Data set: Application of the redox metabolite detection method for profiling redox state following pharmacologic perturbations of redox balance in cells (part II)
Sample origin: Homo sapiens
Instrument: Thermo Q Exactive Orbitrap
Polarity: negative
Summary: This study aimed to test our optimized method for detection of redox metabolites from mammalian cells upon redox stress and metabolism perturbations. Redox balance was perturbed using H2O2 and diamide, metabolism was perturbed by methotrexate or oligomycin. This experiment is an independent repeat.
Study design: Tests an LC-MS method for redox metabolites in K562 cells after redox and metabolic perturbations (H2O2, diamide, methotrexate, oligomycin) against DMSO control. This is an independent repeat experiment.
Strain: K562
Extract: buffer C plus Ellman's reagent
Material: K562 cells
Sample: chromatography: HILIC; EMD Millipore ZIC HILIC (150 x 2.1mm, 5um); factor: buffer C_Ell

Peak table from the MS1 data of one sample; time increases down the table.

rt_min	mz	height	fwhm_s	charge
1.80	239.129	1.5e5	11	-
1.80	244.998	1.4e5	6	-
1.80	334.003	1.3e5	4	-
1.82	297.244	5.8e5	14	-
1.83	274.000	1.0e6	7	-
1.83	317.990	1.0e6	11	-
1.83	440.953	9.8e5	8	-
1.83	393.023	9.5e5	9	-
1.83	764.569	7.5e5	38	-
1.83	213.186	6.5e5	11	-
1.83	343.261	5.8e5	9	1
1.83	804.581	5.1e5	21	-
1.83	276.988	4.8e5	8	-
1.83	807.599	4.5e5	21	-
1.83	242.221	3.5e5	12	-
1.83	185.969	3.4e5	6	-
1.83	209.987	3.4e5	8	-
1.83	426.999	3.2e5	12	-
1.83	265.029	2.8e5	11	-
1.83	339.255	2.7e5	6	-
1.83	524.300	2.2e5	12	-
1.83	377.009	2.2e5	7	-
1.83	382.998	2.1e5	8	-
1.83	351.128	2.0e5	4	-
1.83	616.474	2.0e5	17	-
1.83	457.237	1.7e5	15	-
1.83	417.338	1.6e5	17	-
1.83	257.982	1.5e5	9	-
1.83	349.202	1.5e5	9	-
1.83	395.019	1.4e5	8	-
1.83	340.286	1.3e5	8	-
1.87	584.359	9.7e5	17	-
1.87	436.284	7.6e5	17	1
1.87	349.977	6.9e5	9	-
1.87	350.985	3.8e5	7	-
1.87	354.102	3.8e5	6	-
1.87	100.986	2.8e5	9	-
1.87	597.306	2.5e5	17	1
1.87	322.998	2.5e5	8	-
1.87	462.299	2.5e5	15	-
